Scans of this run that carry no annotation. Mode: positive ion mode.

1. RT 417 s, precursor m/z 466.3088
- 125.054 (128);
- 155.005 (85);
- 170.963 (123);
- 177.128 (110);
- 179.072 (121);
- 199.030 (110);
- 211.107 (115);
- 225.983 (115);
- 249.132 (137);
- 265.134 (115);
- 267.137 (97);
- 292.880 (108);
- 294.320 (999);
- 295.319 (186);
- 296.333 (88);
- 307.146 (130);
- 312.325 (337);
- 320.233 (146);
- 337.205 (85);
- 343.159 (105);
- 391.361 (130);
- 400.859 (110);
- 402.199 (110);
- 419.230 (128);
- 420.246 (103);
- 448.358 (88);
- 449.306 (105);
- 464.325 (83)

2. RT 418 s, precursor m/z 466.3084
- 107.968 (136);
- 118.075 (112);
- 128.950 (95);
- 136.021 (114);
- 141.090 (114);
- 169.103 (126);
- 194.938 (155);
- 209.133 (145);
- 231.224 (81);
- 251.111 (101);
- 262.919 (116);
- 275.163 (108);
- 277.180 (95);
- 294.316 (999);
- 295.324 (207);
- 312.322 (93);
- 312.333 (184);
- 313.325 (259);
- 318.956 (77);
- 319.240 (91);
- 323.175 (74);
- 365.883 (91);
- 369.313 (89);
- 392.289 (112);
- 393.264 (105);
- 409.238 (97);
- 432.322 (79);
- 464.310 (209)

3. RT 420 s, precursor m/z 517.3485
- 104.103 (673);
- 134.066 (630);
- 158.959 (999);
- 166.065 (695);
- 181.085 (586);
- 184.070 (489);
- 192.174 (565);
- 249.156 (369);
- 274.918 (467);
- 280.189 (402);
- 282.904 (521);
- 285.118 (575);
- 297.241 (369);
- 316.157 (391);
- 327.057 (347);
- 362.851 (673);
- 385.312 (326);
- 389.185 (282);
- 406.094 (695);
- 431.282 (336);
- 431.324 (456);
- 449.128 (543);
- 457.228 (423);
- 457.339 (423);
- 459.278 (597);
- 496.321 (391);
- 501.340 (413);
- 515.203 (543)

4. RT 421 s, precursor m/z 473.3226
- 116.961 (642);
- 125.000 (477);
- 135.003 (642);
- 173.014 (656);
- 200.951 (746);
- 203.064 (999);
- 244.142 (746);
- 259.935 (716);
- 261.152 (239);
- 264.275 (806);
- 293.172 (596);
- 294.902 (612);
- 372.297 (746);
- 373.139 (686);
- 375.198 (582);
- 385.202 (462);
- 387.166 (522);
- 416.292 (776);
- 435.221 (343);
- 471.301 (716)

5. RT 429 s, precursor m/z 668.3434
- 125.060 (173);
- 143.070 (170);
- 155.044 (192);
- 175.956 (147);
- 184.074 (698);
- 199.094 (279);
- 217.104 (266);
- 226.958 (211);
- 228.156 (186);
- 242.033 (144);
- 253.101 (144);
- 258.909 (170);
- 261.063 (154);
- 271.024 (144);
- 288.928 (166);
- 337.215 (150);
- 341.299 (192);
- 382.874 (163);
- 401.244 (157);
- 422.246 (202);
- 428.349 (147);
- 446.904 (157);
- 451.246 (227);
- 483.360 (999);
- 485.362 (243);
- 532.383 (195);
- 572.792 (154);
- 613.323 (150)

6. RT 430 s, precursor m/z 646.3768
- 158.964 (135);
- 184.075 (109);
- 226.958 (118);
- 275.208 (167);
- 294.206 (102);
- 304.904 (211);
- 305.916 (107);
- 341.299 (163);
- 369.229 (146);
- 392.164 (125);
- 406.853 (102);
- 410.063 (107);
- 410.756 (121);
- 433.369 (114);
- 462.328 (100);
- 463.341 (314);
- 464.329 (128);
- 499.929 (105);
- 503.513 (112);
- 527.313 (100);
- 587.326 (999);
- 588.330 (174);
- 589.320 (139);
- 589.397 (105);
- 590.354 (100);
- 613.196 (116);
- 620.239 (137);
- 644.374 (114)

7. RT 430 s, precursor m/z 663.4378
- 107.964 (341);
- 158.962 (366);
- 175.107 (378);
- 184.071 (999);
- 190.937 (286);
- 200.957 (268);
- 206.156 (323);
- 223.128 (317);
- 225.889 (244);
- 243.944 (311);
- 248.240 (250);
- 255.924 (262);
- 308.892 (354);
- 327.925 (372);
- 344.894 (274);
- 351.243 (262);
- 363.268 (299);
- 376.318 (280);
- 389.311 (305);
- 393.284 (305);
- 393.998 (250);
- 395.169 (268);
- 469.304 (256);
- 470.274 (274);
- 503.191 (250);
- 518.380 (244);
- 569.811 (311);
- 660.406 (408)

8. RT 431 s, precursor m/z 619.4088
- 113.063 (999);
- 128.952 (811);
- 184.075 (753);
- 226.950 (463);
- 227.952 (521);
- 262.925 (507);
- 275.083 (507);
- 275.143 (739);
- 278.899 (492);
- 289.159 (695);
- 318.185 (637);
- 321.264 (594);
- 345.171 (565);
- 345.231 (521);
- 355.279 (536);
- 367.865 (521);
- 377.149 (695);
- 392.874 (550);
- 420.821 (782);
- 433.328 (724);
- 481.262 (652);
- 508.824 (463);
- 544.382 (666);
- 559.352 (507);
- 603.376 (550);
- 611.533 (666);
- 617.354 (768);
- 617.401 (796)

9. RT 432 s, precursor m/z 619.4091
- 90.978 (818);
- 109.101 (818);
- 146.987 (712);
- 155.104 (772);
- 170.075 (681);
- 184.036 (742);
- 184.075 (878);
- 194.938 (757);
- 215.095 (621);
- 218.918 (606);
- 236.961 (696);
- 241.189 (757);
- 262.917 (818);
- 282.036 (712);
- 307.147 (681);
- 317.203 (666);
- 328.928 (651);
- 337.048 (969);
- 344.883 (651);
- 350.192 (908);
- 398.158 (863);
- 409.838 (636);
- 412.332 (681);
- 412.865 (742);
- 479.334 (651);
- 531.348 (833);
- 559.295 (999);
- 616.711 (742)

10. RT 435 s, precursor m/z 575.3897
- 106.052 (480);
- 145.074 (679);
- 158.972 (679);
- 220.931 (386);
- 226.949 (600);
- 239.125 (493);
- 241.185 (466);
- 288.912 (613);
- 290.161 (640);
- 293.192 (559);
- 304.917 (373);
- 315.259 (546);
- 336.149 (613);
- 356.901 (586);
- 371.170 (746);
- 373.278 (559);
- 385.175 (413);
- 405.185 (426);
- 416.333 (533);
- 424.240 (746);
- 432.892 (586);
- 455.175 (440);
- 458.936 (413);
- 473.300 (546);
- 499.323 (733);
- 506.809 (999);
- 573.356 (400);
- 573.460 (346)

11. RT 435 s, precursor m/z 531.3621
- 128.952 (937);
- 157.010 (515);
- 158.964 (422);
- 171.111 (546);
- 188.080 (796);
- 200.951 (578);
- 257.167 (921);
- 259.076 (750);
- 296.052 (999);
- 324.893 (827);
- 342.267 (734);
- 349.175 (390);
- 359.153 (718);
- 390.274 (827);
- 393.299 (562);
- 397.184 (796);
- 398.224 (531);
- 436.297 (687);
- 471.310 (656);
- 473.257 (718);
- 473.291 (703);
- 487.318 (531);
- 487.366 (672);
- 507.445 (546);
- 511.299 (531);
- 521.293 (921);
- 528.323 (500);
- 529.318 (968)

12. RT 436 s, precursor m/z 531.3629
- 104.132 (699);
- 123.117 (856);
- 128.956 (785);
- 133.102 (813);
- 137.090 (528);
- 158.967 (614);
- 192.917 (571);
- 220.934 (542);
- 226.959 (614);
- 262.919 (642);
- 263.125 (628);
- 264.263 (770);
- 266.886 (713);
- 274.100 (999);
- 307.181 (471);
- 312.851 (485);
- 324.880 (656);
- 376.326 (728);
- 412.255 (514);
- 425.192 (871);
- 443.210 (785);
- 462.324 (884);
- 465.286 (614);
- 472.323 (699);
- 473.319 (671);
- 474.293 (884);
- 495.210 (713);
- 529.248 (671)

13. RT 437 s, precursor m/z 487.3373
- 151.041 (406);
- 167.067 (624);
- 184.084 (827);
- 203.099 (484);
- 209.119 (796);
- 262.974 (422);
- 265.156 (390);
- 281.918 (843);
- 291.155 (484);
- 315.069 (890);
- 337.860 (999);
- 338.709 (344);
- 338.947 (609);
- 369.669 (921);
- 370.247 (624);
- 385.196 (687);
- 387.241 (562);
- 387.323 (578);
- 392.176 (640);
- 395.268 (640);
- 402.901 (640);
- 415.202 (827);
- 416.841 (344);
- 431.217 (640);
- 440.871 (531);
- 447.355 (624);
- 458.285 (422);
- 465.153 (515)

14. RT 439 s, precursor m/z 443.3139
- 109.102 (604);
- 121.102 (851);
- 123.116 (666);
- 137.134 (740);
- 153.090 (580);
- 158.957 (777);
- 184.073 (493);
- 206.050 (801);
- 206.920 (506);
- 240.185 (999);
- 241.037 (419);
- 241.151 (444);
- 250.969 (654);
- 251.130 (469);
- 254.741 (481);
- 261.195 (913);
- 280.883 (690);
- 287.195 (592);
- 297.251 (580);
- 303.966 (419);
- 307.233 (666);
- 316.281 (703);
- 331.122 (641);
- 359.134 (469);
- 359.254 (518);
- 374.871 (432);
- 425.376 (506);
- 427.258 (703)

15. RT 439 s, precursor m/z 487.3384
- 140.117 (854);
- 149.091 (918);
- 152.075 (628);
- 154.942 (806);
- 167.010 (580);
- 169.069 (951);
- 193.997 (999);
- 226.955 (902);
- 237.104 (500);
- 282.898 (628);
- 314.800 (837);
- 315.125 (709);
- 336.317 (548);
- 372.360 (870);
- 377.172 (693);
- 407.307 (338);
- 439.155 (789);
- 443.272 (515);
- 467.232 (580);
- 484.217 (515);
- 485.321 (354)

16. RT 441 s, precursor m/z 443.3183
- 107.085 (468);
- 113.060 (361);
- 124.997 (354);
- 127.112 (411);
- 131.081 (354);
- 135.113 (446);
- 136.118 (468);
- 146.107 (538);
- 148.123 (999);
- 149.025 (432);
- 157.103 (383);
- 185.047 (439);
- 191.106 (354);
- 209.130 (390);
- 220.933 (730);
- 223.146 (411);
- 242.917 (383);
- 247.172 (390);
- 253.197 (404);
- 255.161 (369);
- 261.125 (404);
- 262.132 (418);
- 262.197 (468);
- 264.927 (496);
- 287.206 (375);
- 310.252 (397);
- 343.233 (361);
- 401.186 (411)

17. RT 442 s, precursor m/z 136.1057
- 91.050 (139);
- 94.065 (188);
- 104.043 (210);
- 105.068 (178);
- 106.065 (562);
- 118.064 (178);
- 120.081 (388);
- 121.090 (999);
- 122.055 (123);
- 122.087 (175);
- 123.070 (81);
- 123.099 (165);
- 124.019 (110);
- 134.096 (323)

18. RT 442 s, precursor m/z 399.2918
- 111.044 (459);
- 117.074 (551);
- 123.079 (505);
- 129.027 (448);
- 137.132 (700);
- 139.076 (436);
- 152.112 (586);
- 164.071 (551);
- 173.130 (632);
- 186.009 (586);
- 191.976 (666);
- 194.941 (999);
- 201.017 (253);
- 223.980 (471);
- 229.204 (700);
- 244.971 (517);
- 262.258 (540);
- 269.844 (517);
- 283.243 (505);
- 299.184 (792);
- 304.001 (494);
- 333.168 (517);
- 355.170 (505);
- 355.219 (678);
- 364.168 (482);
- 384.251 (310);
- 397.181 (368)

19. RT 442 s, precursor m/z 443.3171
- 97.063 (619);
- 109.098 (943);
- 133.034 (732);
- 135.115 (535);
- 143.085 (647);
- 147.071 (507);
- 148.118 (732);
- 155.067 (999);
- 169.098 (704);
- 175.118 (577);
- 177.123 (717);
- 184.073 (605);
- 193.017 (563);
- 199.089 (858);
- 203.914 (872);
- 206.926 (732);
- 218.904 (661);
- 247.166 (380);
- 250.172 (535);
- 253.189 (577);
- 257.185 (886);
- 270.204 (732);
- 272.968 (521);
- 283.096 (844);
- 307.244 (577);
- 332.032 (647);
- 413.828 (943);
- 420.197 (591)

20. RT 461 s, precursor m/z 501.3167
- 108.094 (328);
- 124.043 (351);
- 151.070 (450);
- 155.103 (259);
- 158.965 (999);
- 167.100 (183);
- 183.018 (206);
- 224.056 (336);
- 262.918 (252);
- 272.908 (366);
- 293.158 (336);
- 304.903 (259);
- 305.157 (153);
- 325.220 (358);
- 334.891 (412);
- 340.927 (297);
- 364.250 (381);
- 380.195 (221);
- 383.248 (320);
- 427.295 (381);
- 435.230 (252);
- 439.796 (458);
- 445.281 (221);
- 455.268 (389);
- 485.303 (221);
- 498.349 (305);
- 499.322 (244);
- 499.340 (191)

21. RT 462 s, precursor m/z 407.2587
- 145.962 (650);
- 149.025 (708);
- 167.043 (523);
- 169.055 (999);
- 172.993 (383);
- 209.081 (569);
- 234.991 (465);
- 250.943 (476);
- 258.068 (581);
- 264.909 (592);
- 274.274 (325);
- 277.176 (546);
- 281.173 (685);
- 291.219 (418);
- 293.056 (546);
- 293.100 (232);
- 295.144 (592);
- 295.190 (430);
- 296.096 (221);
- 296.168 (453);
- 297.230 (708);
- 301.991 (500);
- 340.350 (546);
- 340.850 (546);
- 346.932 (371);
- 387.185 (232);
- 405.196 (500)

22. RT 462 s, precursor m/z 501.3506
- 99.047 (999);
- 104.111 (854);
- 124.931 (420);
- 147.080 (637);
- 158.959 (739);
- 159.082 (825);
- 194.934 (753);
- 195.134 (753);
- 207.062 (739);
- 210.918 (739);
- 217.944 (594);
- 225.064 (463);
- 226.943 (941);
- 264.262 (594);
- 279.969 (550);
- 298.917 (796);
- 329.158 (536);
- 344.878 (637);
- 395.239 (724);
- 403.339 (594);
- 423.252 (666);
- 431.290 (594);
- 434.196 (710);
- 445.268 (623);
- 445.327 (883);
- 495.350 (434);
- 499.211 (710);
- 499.340 (463)

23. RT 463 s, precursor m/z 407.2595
- 111.119 (275);
- 131.053 (111);
- 161.847 (90);
- 169.066 (259);
- 171.004 (254);
- 206.133 (222);
- 215.176 (238);
- 221.114 (232);
- 242.928 (317);
- 249.017 (174);
- 265.136 (222);
- 281.175 (275);
- 281.313 (90);
- 282.175 (195);
- 282.288 (259);
- 283.158 (259);
- 295.147 (999);
- 296.154 (185);
- 310.099 (243);
- 310.906 (254);
- 312.188 (248);
- 314.852 (190);
- 389.845 (153)

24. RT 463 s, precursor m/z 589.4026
- 129.087 (594);
- 157.067 (648);
- 158.961 (621);
- 179.071 (675);
- 220.936 (635);
- 241.030 (675);
- 281.730 (972);
- 283.165 (783);
- 285.040 (621);
- 297.288 (864);
- 302.898 (661);
- 305.164 (742);
- 315.114 (513);
- 324.886 (999);
- 332.169 (756);
- 337.273 (527);
- 403.267 (648);
- 414.296 (702);
- 447.303 (621);
- 453.376 (675);
- 455.123 (540);
- 470.839 (513);
- 477.321 (729);
- 524.778 (513);
- 561.347 (540);
- 569.823 (729);
- 571.268 (567);
- 587.358 (527)

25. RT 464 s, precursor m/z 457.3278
- 143.087 (304);
- 173.138 (274);
- 184.073 (385);
- 223.102 (296);
- 236.918 (363);
- 245.002 (355);
- 245.105 (289);
- 245.975 (222);
- 259.115 (481);
- 261.133 (999);
- 268.143 (400);
- 269.056 (459);
- 295.195 (392);
- 297.207 (348);
- 313.203 (281);
- 314.377 (207);
- 331.217 (311);
- 338.874 (341);
- 349.228 (363);
- 350.043 (259);
- 353.268 (489);
- 371.293 (259);
- 375.219 (215);
- 379.960 (244);
- 386.838 (363);
- 391.274 (230);
- 399.250 (252);
- 455.321 (281)

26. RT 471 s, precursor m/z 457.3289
- 131.080 (760);
- 140.955 (612);
- 168.981 (567);
- 187.107 (760);
- 199.858 (358);
- 200.946 (626);
- 222.124 (791);
- 255.122 (746);
- 262.931 (477);
- 289.094 (999);
- 305.077 (776);
- 311.166 (537);
- 317.883 (731);
- 320.888 (686);
- 326.891 (462);
- 340.160 (626);
- 343.199 (596);
- 357.209 (537);
- 393.311 (462);
- 397.263 (477);
- 399.245 (448);
- 442.254 (701);
- 453.660 (388);
- 455.303 (552)

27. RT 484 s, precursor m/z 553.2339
- 169.094 (676);
- 173.095 (676);
- 189.052 (929);
- 196.940 (999);
- 201.098 (704);
- 216.917 (774);
- 236.060 (774);
- 249.109 (647);
- 251.154 (619);
- 262.924 (549);
- 288.153 (633);
- 290.153 (970);
- 336.923 (746);
- 344.350 (704);
- 350.880 (549);
- 369.901 (717);
- 405.344 (577);
- 409.272 (549);
- 419.188 (689);
- 449.317 (689);
- 465.302 (704);
- 488.346 (689);
- 493.217 (549);
- 493.859 (535);
- 537.335 (633);
- 550.363 (563);
- 551.348 (605);
- 551.400 (676)

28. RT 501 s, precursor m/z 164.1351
- 93.072 (187);
- 108.084 (173);
- 118.075 (108);
- 120.078 (142);
- 121.089 (135);
- 124.086 (135);
- 131.071 (122);
- 134.096 (281);
- 135.104 (999);
- 136.097 (127);
- 148.103 (46);
- 149.121 (137);
- 150.120 (137)

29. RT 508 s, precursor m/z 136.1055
- 79.982 (94);
- 93.060 (84);
- 95.066 (75);
- 106.065 (173);
- 116.053 (60);
- 117.056 (94);
- 118.062 (95);
- 120.081 (210);
- 121.089 (999);
- 121.892 (41);
- 122.084 (108);
- 123.094 (92);
- 124.070 (78);
- 134.094 (161)

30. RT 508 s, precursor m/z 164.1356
- 93.058 (109);
- 105.050 (116);
- 106.068 (126);
- 117.056 (168);
- 120.086 (124);
- 130.059 (121);
- 134.095 (698);
- 135.104 (999);
- 136.109 (143);
- 146.095 (173);
- 147.088 (87);
- 148.113 (247);
- 149.066 (84);
- 149.125 (114)

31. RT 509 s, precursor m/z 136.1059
- 93.056 (85);
- 94.067 (85);
- 95.069 (103);
- 103.058 (89);
- 106.065 (188);
- 107.072 (113);
- 119.071 (142);
- 119.091 (65);
- 120.080 (523);
- 121.088 (999);
- 122.094 (95);
- 133.091 (101);
- 134.095 (176)

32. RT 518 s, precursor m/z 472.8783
- 132.985 (215);
- 147.081 (111);
- 197.077 (215);
- 200.953 (999);
- 201.025 (60);
- 201.950 (168);
- 202.960 (227);
- 213.071 (93);
- 219.136 (165);
- 226.944 (63);
- 231.091 (159);
- 239.137 (93);
- 273.103 (84);
- 292.903 (111);
- 321.167 (108);
- 337.143 (105);
- 339.145 (54);
- 388.260 (135);
- 401.332 (99);
- 404.084 (81);
- 408.308 (150);
- 421.302 (188);
- 443.369 (168);
- 445.286 (105);
- 446.290 (99);
- 456.285 (72);
- 471.177 (138);
- 471.297 (341)

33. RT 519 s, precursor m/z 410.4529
- 108.026 (222);
- 112.087 (999);
- 139.078 (957);
- 157.095 (319);
- 158.185 (805);
- 214.246 (652);
- 230.924 (472);
- 279.165 (541);
- 285.085 (361);
- 351.306 (611);
- 371.147 (527);
- 405.938 (236);
- 406.031 (333);
- 406.159 (458);
- 407.275 (624);
- 407.468 (416);
- 407.837 (333)

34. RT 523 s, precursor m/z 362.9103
- 90.979 (374);
- 149.026 (287);
- 158.964 (668);
- 226.949 (999);
- 239.086 (453);
- 274.872 (266);
- 277.863 (115);
- 279.142 (338);
- 300.883 (273);
- 303.218 (144);
- 330.142 (244);
- 346.056 (173);
- 360.320 (280);
- 361.195 (302);
- 361.243 (223)

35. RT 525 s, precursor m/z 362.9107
- 90.979 (183);
- 123.083 (258);
- 145.024 (188);
- 149.021 (274);
- 158.964 (999);
- 161.193 (107);
- 181.992 (279);
- 204.932 (215);
- 209.150 (338);
- 210.999 (166);
- 226.955 (398);
- 235.132 (258);
- 265.140 (349);
- 279.125 (199);
- 301.871 (150);
- 313.094 (166);
- 361.234 (408);
- 361.262 (478)

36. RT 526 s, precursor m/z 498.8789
- 90.977 (109);
- 119.085 (174);
- 123.041 (115);
- 125.058 (126);
- 126.066 (160);
- 143.068 (227);
- 158.962 (171);
- 176.977 (109);
- 193.086 (132);
- 200.943 (123);
- 201.092 (199);
- 221.188 (146);
- 226.949 (999);
- 226.977 (191);
- 227.952 (168);
- 230.927 (112);
- 237.114 (123);
- 294.935 (250);
- 295.149 (168);
- 317.904 (129);
- 320.251 (123);
- 369.324 (140);
- 387.253 (123);
- 404.921 (126);
- 406.857 (118);
- 466.811 (123);
- 495.830 (171);
- 497.331 (121)

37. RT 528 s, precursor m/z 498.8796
- 106.964 (112);
- 121.962 (132);
- 143.066 (154);
- 155.086 (129);
- 158.960 (472);
- 172.089 (140);
- 185.125 (112);
- 202.090 (121);
- 203.105 (176);
- 219.100 (112);
- 226.836 (143);
- 226.952 (999);
- 227.253 (107);
- 237.111 (145);
- 241.105 (104);
- 294.941 (384);
- 328.188 (110);
- 362.924 (261);
- 387.327 (115);
- 409.225 (107);
- 416.350 (167);
- 428.288 (151);
- 437.197 (107);
- 446.324 (135);
- 454.964 (129);
- 458.251 (140);
- 496.185 (107);
- 496.386 (154)

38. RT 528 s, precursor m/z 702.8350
- 184.069 (211);
- 200.949 (172);
- 213.109 (163);
- 222.184 (163);
- 226.950 (999);
- 236.067 (150);
- 247.091 (166);
- 250.119 (169);
- 262.138 (191);
- 287.128 (153);
- 294.937 (300);
- 301.142 (163);
- 313.118 (175);
- 321.103 (243);
- 362.931 (290);
- 364.941 (182);
- 391.319 (217);
- 417.890 (153);
- 430.918 (211);
- 432.930 (211);
- 447.928 (172);
- 449.222 (156);
- 503.375 (172);
- 533.400 (169);
- 585.367 (163);
- 645.345 (182);
- 699.461 (179);
- 700.875 (191)

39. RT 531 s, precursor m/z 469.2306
- 107.966 (95);
- 121.065 (137);
- 125.054 (90);
- 145.099 (88);
- 165.090 (95);
- 173.054 (156);
- 179.061 (112);
- 198.990 (120);
- 200.949 (127);
- 201.161 (93);
- 227.971 (46);
- 249.113 (156);
- 289.152 (83);
- 325.874 (81);
- 363.159 (149);
- 398.873 (100);
- 399.764 (90);
- 401.263 (999);
- 402.261 (357);
- 402.315 (61);
- 403.229 (93);
- 403.279 (220);
- 404.361 (42);
- 405.250 (44);
- 435.223 (68);
- 466.532 (98);
- 467.233 (112)

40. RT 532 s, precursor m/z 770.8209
- 90.978 (139);
- 146.977 (183);
- 158.960 (127);
- 184.076 (133);
- 201.085 (139);
- 226.949 (999);
- 242.917 (171);
- 275.903 (142);
- 297.122 (139);
- 336.934 (160);
- 362.927 (623);
- 363.927 (148);
- 367.252 (168);
- 420.895 (133);
- 430.917 (245);
- 431.335 (165);
- 431.922 (177);
- 438.806 (139);
- 454.209 (151);
- 481.337 (127);
- 501.333 (160);
- 513.364 (130);
- 523.888 (195);
- 565.270 (127);
- 610.908 (174);
- 635.410 (145);
- 636.454 (245);
- 672.430 (154)

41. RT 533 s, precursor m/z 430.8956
- 90.978 (172);
- 95.085 (149);
- 97.065 (103);
- 123.081 (179);
- 151.075 (159);
- 158.963 (999);
- 159.170 (76);
- 168.105 (119);
- 169.084 (131);
- 176.167 (55);
- 177.162 (116);
- 184.070 (103);
- 186.019 (111);
- 196.209 (81);
- 226.951 (106);
- 229.077 (86);
- 241.117 (149);
- 311.292 (139);
- 373.231 (151);
- 394.788 (93);
- 397.156 (81);
- 405.148 (146);
- 410.360 (88);
- 429.329 (96)

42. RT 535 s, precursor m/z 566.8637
- 90.977 (111);
- 123.112 (144);
- 158.961 (383);
- 159.964 (146);
- 171.077 (106);
- 178.122 (116);
- 221.072 (101);
- 226.951 (999);
- 236.118 (114);
- 237.033 (121);
- 241.107 (88);
- 259.925 (156);
- 263.108 (141);
- 294.878 (121);
- 294.932 (103);
- 337.123 (111);
- 361.248 (136);
- 367.249 (88);
- 452.309 (141);
- 478.235 (93);
- 495.341 (119);
- 499.376 (146);
- 503.408 (101);
- 507.355 (126);
- 526.407 (101);
- 532.383 (124);
- 564.401 (106);
- 565.326 (161)

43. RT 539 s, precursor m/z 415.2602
- 124.046 (491);
- 125.058 (465);
- 143.070 (389);
- 150.125 (779);
- 153.061 (135);
- 163.146 (313);
- 172.039 (432);
- 191.029 (999);
- 263.131 (313);
- 305.241 (364);
- 329.242 (305);
- 331.307 (482);
- 413.285 (406);
- 413.734 (500)

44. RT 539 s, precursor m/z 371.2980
- 97.102 (164);
- 101.059 (999);
- 111.045 (710);
- 111.147 (70);
- 112.043 (169);
- 129.056 (240);
- 198.224 (140);
- 207.029 (134);
- 311.388 (70);
- 324.327 (108);
- 325.317 (99);
- 327.990 (102);
- 329.245 (105);
- 331.147 (108);
- 352.351 (126);
- 352.377 (131);
- 352.426 (53);
- 353.361 (91);
- 356.217 (152);
- 369.420 (231)

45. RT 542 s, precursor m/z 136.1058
- 92.053 (91);
- 94.063 (74);
- 103.060 (86);
- 104.050 (102);
- 105.055 (96);
- 106.067 (185);
- 107.064 (77);
- 107.085 (63);
- 108.080 (94);
- 115.054 (90);
- 118.065 (91);
- 119.087 (74);
- 120.080 (567);
- 121.089 (999);
- 122.091 (162);
- 134.098 (242);
- 136.110 (542)

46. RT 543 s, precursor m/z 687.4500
- 124.938 (611);
- 158.965 (611);
- 186.993 (600);
- 194.119 (729);
- 233.083 (929);
- 276.094 (682);
- 278.912 (564);
- 309.116 (741);
- 318.125 (600);
- 349.306 (999);
- 349.968 (564);
- 350.311 (564);
- 393.177 (670);
- 404.905 (694);
- 415.299 (564);
- 423.044 (623);
- 427.271 (600);
- 461.371 (646);
- 469.321 (670);
- 477.353 (682);
- 485.335 (646);
- 503.348 (658);
- 520.504 (600);
- 529.404 (611);
- 530.329 (576);
- 629.453 (670);
- 671.954 (611);
- 685.420 (847)

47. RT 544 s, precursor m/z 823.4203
- 158.966 (155);
- 170.992 (147);
- 184.073 (145);
- 200.955 (140);
- 226.952 (179);
- 242.926 (172);
- 294.933 (140);
- 310.928 (125);
- 311.940 (127);
- 392.996 (179);
- 407.307 (122);
- 434.891 (127);
- 532.862 (130);
- 540.233 (135);
- 552.285 (157);
- 556.881 (130);
- 634.375 (137);
- 681.163 (152);
- 685.434 (125);
- 687.479 (999);
- 688.481 (638);
- 689.479 (187);
- 691.517 (127);
- 716.456 (140);
- 728.766 (157);
- 753.203 (125);
- 812.858 (135);
- 821.582 (187)

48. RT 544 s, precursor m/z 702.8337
- 184.074 (157);
- 200.955 (139);
- 226.951 (999);
- 227.954 (164);
- 235.096 (127);
- 294.944 (149);
- 362.928 (442);
- 364.157 (124);
- 407.319 (144);
- 420.323 (117);
- 438.502 (169);
- 441.172 (191);
- 449.217 (119);
- 461.277 (147);
- 492.901 (124);
- 497.360 (117);
- 498.906 (174);
- 513.345 (129);
- 544.391 (117);
- 556.873 (117);
- 569.311 (142);
- 631.446 (144);
- 658.286 (204);
- 683.403 (119);
- 683.455 (122);
- 686.398 (124);
- 699.440 (137);
- 699.816 (144)

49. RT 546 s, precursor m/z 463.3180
- 122.926 (660);
- 128.949 (609);
- 145.062 (660);
- 157.063 (559);
- 214.208 (457);
- 219.103 (932);
- 226.949 (745);
- 235.217 (660);
- 239.085 (999);
- 259.938 (711);
- 265.133 (677);
- 330.238 (711);
- 365.307 (829);
- 377.287 (525);
- 394.219 (745);
- 401.304 (491);
- 440.097 (592);
- 441.313 (576);
- 447.341 (592);
- 448.335 (406);
- 457.505 (339);
- 458.416 (288);
- 460.310 (762);
- 461.308 (609);
- 461.408 (271);
- 461.455 (643)

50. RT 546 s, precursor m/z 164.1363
- 91.051 (104);
- 106.064 (139);
- 117.067 (104);
- 120.062 (108);
- 120.080 (247);
- 121.089 (119);
- 121.104 (88);
- 122.100 (157);
- 134.094 (534);
- 135.104 (999);
- 136.108 (163);
- 136.166 (88);
- 148.025 (66);
- 148.111 (344);
- 149.121 (276)

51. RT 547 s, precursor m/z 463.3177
- 139.144 (909);
- 140.073 (939);
- 142.937 (999);
- 143.089 (924);
- 145.060 (681);
- 161.084 (924);
- 194.932 (954);
- 223.057 (802);
- 270.046 (530);
- 270.328 (712);
- 271.323 (469);
- 287.118 (924);
- 317.132 (833);
- 329.242 (772);
- 342.002 (378);
- 375.246 (363);
- 389.359 (909);
- 394.295 (469);
- 419.238 (575);
- 420.294 (606);
- 444.338 (545);
- 455.864 (303);
- 461.187 (666);
- 461.362 (666)

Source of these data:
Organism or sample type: Acropora yongei
Mass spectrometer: maXis
Preparation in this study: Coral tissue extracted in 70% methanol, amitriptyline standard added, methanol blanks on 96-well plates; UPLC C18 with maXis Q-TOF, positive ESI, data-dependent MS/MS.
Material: coral tissue extract
Method: C18 UPLC, positive ESI, maXis Q-TOF
Extract: 70% methanol
Title: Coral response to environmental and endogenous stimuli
